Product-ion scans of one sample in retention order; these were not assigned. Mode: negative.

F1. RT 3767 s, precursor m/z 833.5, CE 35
240.9/24% 255.2/47% 256.3/8% 277.7/4% 279.2/11% 297.1/18% 391.1/63% 392.3/7% 415.2/9% 553.2/100% 554.3/23% 571.3/19% 575.3/4% 576.3/5% 577.3/16% 578.4/6% 589.8/6% 599.2/18% 600.4/10% 787.2/4%

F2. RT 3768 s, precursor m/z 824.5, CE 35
762.3/4% 764.2/100% 765.3/21%

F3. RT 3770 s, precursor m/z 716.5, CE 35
253.2/3% 255.2/34% 256.3/4% 281.2/100% 282.3/11% 452.1/15% 478.3/3% 671.0/6%

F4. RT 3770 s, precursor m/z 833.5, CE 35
240.9/13% 255.3/35% 279.3/10% 297.0/15% 391.1/50% 392.1/11% 415.1/9% 553.2/100% 554.3/16% 571.1/15% 572.3/7% 575.3/4% 577.2/20% 578.2/4% 589.9/4% 599.2/14% 600.2/4% 772.4/8% 785.9/6%

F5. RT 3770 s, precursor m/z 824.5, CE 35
762.3/5% 764.2/100% 765.4/19%

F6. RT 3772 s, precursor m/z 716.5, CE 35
253.2/4% 255.1/31% 256.2/5% 281.2/100% 282.3/11% 452.2/16% 671.0/5%

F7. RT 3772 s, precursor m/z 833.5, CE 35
241.0/12% 255.2/35% 256.3/7% 279.2/12% 297.1/15% 391.1/61% 392.1/8% 415.1/10% 553.2/100% 554.3/20% 571.2/20% 572.5/4% 575.4/3% 577.3/19% 590.1/5% 599.5/17% 600.5/4% 772.4/7% 773.2/4%

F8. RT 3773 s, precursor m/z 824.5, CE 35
762.4/6% 764.3/100% 765.4/24%

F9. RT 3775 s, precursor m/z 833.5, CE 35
241.0/19% 255.2/44% 256.2/7% 277.4/5% 279.1/21% 280.2/3% 296.9/12% 391.1/69% 392.0/12% 409.1/4% 415.2/5% 416.0/3% 553.2/100% 554.3/28% 571.2/22% 572.4/6% 575.1/3% 577.2/15% 599.3/12% 600.1/6% 772.4/7% 786.3/5%

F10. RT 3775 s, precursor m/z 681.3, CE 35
508.9/20% 509.8/5% 550.8/100% 551.9/26% 592.9/89% 594.0/27% 634.8/34% 635.8/7%

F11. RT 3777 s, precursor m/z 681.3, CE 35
508.9/24% 510.0/4% 532.9/3% 550.8/100% 551.9/19% 592.9/90% 593.9/20% 634.8/31% 635.8/8%

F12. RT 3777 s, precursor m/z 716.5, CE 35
255.3/32% 256.3/6% 279.2/4% 281.2/100% 282.4/13% 452.2/15% 453.3/3%

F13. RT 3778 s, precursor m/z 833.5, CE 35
241.0/16% 255.2/38% 256.2/8% 279.3/15% 297.0/14% 298.0/4% 391.1/49% 392.2/9% 413.2/3% 415.1/3% 553.1/100% 554.2/27% 571.2/22% 577.1/19% 578.3/3% 589.9/4% 599.3/15% 772.4/4% 786.1/7%

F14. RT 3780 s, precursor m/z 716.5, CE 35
255.2/28% 256.3/6% 281.2/100% 282.3/13% 452.2/18%

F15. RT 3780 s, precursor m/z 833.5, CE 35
240.9/13% 255.2/35% 256.4/4% 279.1/21% 297.0/16% 391.1/71% 392.1/12% 415.2/7% 553.2/100% 554.2/23% 571.2/24% 572.3/8% 575.1/5% 577.2/16% 578.3/4% 595.3/4% 599.3/15% 600.4/6% 772.4/6% 773.4/4% 785.7/4% 787.5/4%

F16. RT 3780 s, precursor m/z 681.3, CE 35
461.1/5% 509.0/21% 510.1/4% 550.9/98% 552.1/15% 592.9/100% 594.0/24% 634.9/33% 636.0/14%

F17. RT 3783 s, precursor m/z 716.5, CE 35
255.2/33% 256.3/4% 279.4/4% 281.2/100% 282.3/11% 452.2/12% 670.8/4%

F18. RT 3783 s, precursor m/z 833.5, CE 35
241.1/15% 255.2/27% 256.3/5% 279.2/13% 297.0/14% 391.1/54% 409.2/4% 415.1/8% 553.2/100% 554.3/21% 571.3/16% 575.0/5% 577.1/13% 599.5/14% 764.6/3% 772.3/4% 773.3/4%

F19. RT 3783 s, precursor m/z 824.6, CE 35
762.3/5% 764.3/100% 765.4/20%

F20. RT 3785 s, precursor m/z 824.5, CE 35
762.3/4% 764.3/100% 765.3/21%

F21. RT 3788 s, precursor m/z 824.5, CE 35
762.5/5% 764.3/100% 765.3/19%

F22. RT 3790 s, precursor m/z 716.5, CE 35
255.2/30% 256.3/3% 281.2/100% 282.3/13% 452.2/16% 671.1/3%

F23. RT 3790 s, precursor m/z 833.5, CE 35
241.0/14% 255.3/38% 256.3/7% 277.1/3% 279.3/17% 297.0/14% 391.1/68% 392.1/4% 415.2/6% 553.2/100% 554.2/26% 571.3/18% 572.3/7% 576.3/3% 577.2/19% 578.2/4% 599.4/19% 600.3/6% 772.3/6% 786.3/5%

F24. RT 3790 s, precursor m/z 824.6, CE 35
762.3/6% 764.2/100% 765.4/20%

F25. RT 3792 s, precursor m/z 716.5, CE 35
253.2/3% 255.2/33% 256.2/6% 281.2/100% 282.2/12% 452.1/15% 453.2/5%

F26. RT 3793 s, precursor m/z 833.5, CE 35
241.0/19% 255.1/39% 256.2/5% 277.2/4% 279.3/13% 280.1/3% 296.9/13% 391.2/57% 392.3/9% 415.2/10% 553.2/100% 554.2/25% 571.3/21% 572.2/5% 575.1/4% 577.2/17% 578.2/5% 599.4/12% 600.4/4% 772.3/4%

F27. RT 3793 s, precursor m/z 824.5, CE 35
762.3/6% 764.2/100% 765.4/19%

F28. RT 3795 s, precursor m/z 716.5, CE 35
253.2/4% 255.2/31% 256.3/4% 281.2/100% 282.2/13% 452.2/14% 453.2/4% 478.2/4% 671.0/4%

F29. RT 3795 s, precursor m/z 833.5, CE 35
241.1/15% 255.3/40% 256.3/7% 277.2/3% 278.6/4% 279.3/15% 280.3/4% 297.1/21% 391.1/56% 392.2/10% 409.2/3% 415.1/8% 553.2/100% 554.2/26% 571.2/21% 572.3/3% 575.1/6% 577.3/19% 578.3/6% 599.3/17% 600.3/6% 772.4/5%

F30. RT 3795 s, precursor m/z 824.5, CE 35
762.3/6% 764.3/100% 765.4/21%

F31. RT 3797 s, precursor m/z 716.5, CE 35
253.1/4% 255.1/30% 256.2/5% 281.1/100% 282.1/11% 452.3/14% 478.3/3%

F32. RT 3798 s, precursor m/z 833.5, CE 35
241.0/20% 255.2/42% 256.3/6% 279.2/13% 297.0/13% 391.1/55% 392.2/13% 415.2/9% 553.2/100% 554.2/33% 571.3/26% 572.1/4% 577.2/10% 578.2/6% 599.2/17% 600.2/3% 772.4/8% 785.3/4% 786.3/6%

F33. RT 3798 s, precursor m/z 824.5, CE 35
762.3/5% 764.3/100% 765.3/19%

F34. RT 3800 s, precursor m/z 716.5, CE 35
253.2/3% 255.2/31% 256.3/4% 281.2/100% 282.2/12% 452.2/10% 453.3/3% 478.2/3%

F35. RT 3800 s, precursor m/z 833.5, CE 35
240.9/18% 255.3/43% 256.2/5% 277.3/5% 279.2/16% 297.1/15% 391.1/56% 392.2/7% 415.3/12% 553.2/100% 554.2/27% 571.3/18% 575.1/7% 577.3/22% 578.3/5% 595.3/5% 599.3/13% 772.3/7% 773.4/4%

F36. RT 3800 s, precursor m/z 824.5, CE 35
762.3/6% 764.2/100% 765.4/22%

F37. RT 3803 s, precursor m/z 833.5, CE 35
241.0/13% 255.3/43% 256.3/3% 279.2/12% 297.0/14% 391.1/53% 392.1/10% 415.1/5% 553.2/100% 554.2/18% 571.2/21% 572.2/7% 575.3/4% 577.2/24% 578.2/6% 589.9/4% 599.4/13% 600.4/7% 772.5/5% 773.6/3%

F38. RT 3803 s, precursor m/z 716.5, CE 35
255.1/24% 256.3/4% 279.2/4% 281.1/100% 282.2/10% 452.2/13%

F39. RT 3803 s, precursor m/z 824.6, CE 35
279.2/4% 762.4/6% 763.7/13% 764.3/100% 765.3/22%

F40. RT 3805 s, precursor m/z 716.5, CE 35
255.2/30% 256.3/3% 279.3/5% 281.2/100% 282.3/12% 452.2/13% 478.3/4%

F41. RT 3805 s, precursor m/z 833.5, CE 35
240.9/14% 255.2/45% 256.3/8% 279.3/19% 297.1/9% 391.2/62% 392.2/9% 415.0/7% 553.2/100% 554.2/21% 571.2/22% 577.3/14% 578.3/5% 599.4/19% 772.5/7% 773.4/4%

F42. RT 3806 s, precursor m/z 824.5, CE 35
762.3/4% 764.3/100% 765.4/31%

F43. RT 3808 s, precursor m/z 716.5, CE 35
255.2/32% 256.3/5% 279.3/4% 281.2/100% 282.3/14% 452.2/16% 453.3/4%

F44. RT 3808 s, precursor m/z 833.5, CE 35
241.0/13% 255.3/45% 256.3/6% 277.2/3% 279.2/19% 297.0/13% 391.1/64% 392.1/10% 409.2/4% 415.1/6% 553.2/100% 554.3/22% 571.2/23% 572.3/6% 575.2/4% 577.2/27% 578.3/4% 595.2/3% 599.3/14% 600.4/7% 772.2/10% 786.3/7%

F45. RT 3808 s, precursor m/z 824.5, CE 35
762.3/5% 763.7/7% 764.3/100% 765.4/20%

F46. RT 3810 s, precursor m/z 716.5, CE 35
255.2/30% 281.2/100% 282.3/11% 452.2/16%

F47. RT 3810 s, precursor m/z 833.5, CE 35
241.0/15% 255.2/38% 256.3/8% 279.2/12% 297.1/15% 315.2/5% 391.1/59% 392.2/15% 413.2/3% 415.1/9% 553.2/100% 554.1/25% 571.2/26% 572.2/4% 575.2/6% 577.2/22% 578.2/5% 590.0/4% 599.4/20% 600.4/4% 772.4/5% 785.1/3%

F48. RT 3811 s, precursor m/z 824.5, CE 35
762.2/6% 764.2/100% 765.4/22%

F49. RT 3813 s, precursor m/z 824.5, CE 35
762.3/5% 763.7/8% 764.3/100% 765.3/30%

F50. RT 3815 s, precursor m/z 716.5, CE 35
255.3/26% 281.2/100% 282.2/13% 452.3/15% 453.3/5% 478.2/4%

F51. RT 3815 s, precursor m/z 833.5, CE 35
241.0/9% 255.2/30% 256.2/6% 279.1/20% 297.0/16% 391.1/46% 392.3/9% 409.3/4% 415.2/3% 553.2/100% 554.3/15% 571.3/23% 572.2/5% 577.2/16% 578.2/3% 599.3/12% 600.2/3% 773.5/4%

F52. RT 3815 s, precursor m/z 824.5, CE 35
762.3/5% 764.3/100% 765.4/21%

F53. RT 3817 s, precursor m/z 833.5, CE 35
241.0/19% 255.2/50% 256.3/10% 279.2/20% 280.2/4% 297.1/13% 391.1/74% 392.1/10% 409.3/4% 415.2/9% 553.2/100% 554.3/29% 571.2/23% 572.3/8% 575.1/4% 577.2/25% 578.3/5% 595.1/3% 599.3/12% 600.3/6% 772.4/9% 786.3/3%

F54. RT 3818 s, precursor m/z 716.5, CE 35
255.2/29% 256.3/3% 279.2/3% 281.2/100% 282.3/12% 452.2/14% 453.3/4%

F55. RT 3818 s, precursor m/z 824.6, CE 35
762.3/6% 763.7/18% 764.3/100% 765.3/34%

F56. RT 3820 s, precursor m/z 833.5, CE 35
241.0/20% 255.1/36% 256.1/5% 279.2/17% 296.9/14% 315.2/3% 391.1/57% 392.1/14% 409.1/4% 415.2/8% 416.3/4% 553.2/100% 554.2/30% 555.3/3% 571.3/27% 575.2/7% 577.3/18% 599.4/12% 772.3/6%

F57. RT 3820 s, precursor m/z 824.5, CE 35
762.3/4% 764.2/100% 765.3/19%

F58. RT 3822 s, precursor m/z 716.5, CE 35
255.2/31% 256.3/6% 281.2/100% 282.2/11% 452.2/14% 453.2/3% 478.1/3%

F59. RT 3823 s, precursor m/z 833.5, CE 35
241.0/14% 255.1/36% 256.3/5% 279.2/21% 296.9/17% 391.2/58% 392.2/5% 415.2/8% 553.2/100% 554.3/19% 571.2/24% 572.2/6% 576.7/6% 577.3/13% 578.2/5% 599.4/18% 771.6/4% 772.5/7% 787.2/4%

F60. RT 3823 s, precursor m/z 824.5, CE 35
762.4/4% 764.3/100% 765.3/22%

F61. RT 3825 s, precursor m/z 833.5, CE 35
241.0/11% 255.2/39% 256.2/6% 277.2/4% 279.3/16% 297.0/17% 391.1/50% 392.1/9% 415.1/9% 416.2/3% 553.2/100% 554.2/29% 571.3/19% 572.2/7% 577.2/16% 578.3/6% 595.1/4% 599.4/11% 772.4/5%

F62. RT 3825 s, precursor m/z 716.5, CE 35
255.2/32% 256.2/4% 281.2/100% 282.2/11% 452.2/13% 453.2/4%

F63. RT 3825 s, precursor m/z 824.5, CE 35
762.3/5% 764.2/100% 765.4/27%

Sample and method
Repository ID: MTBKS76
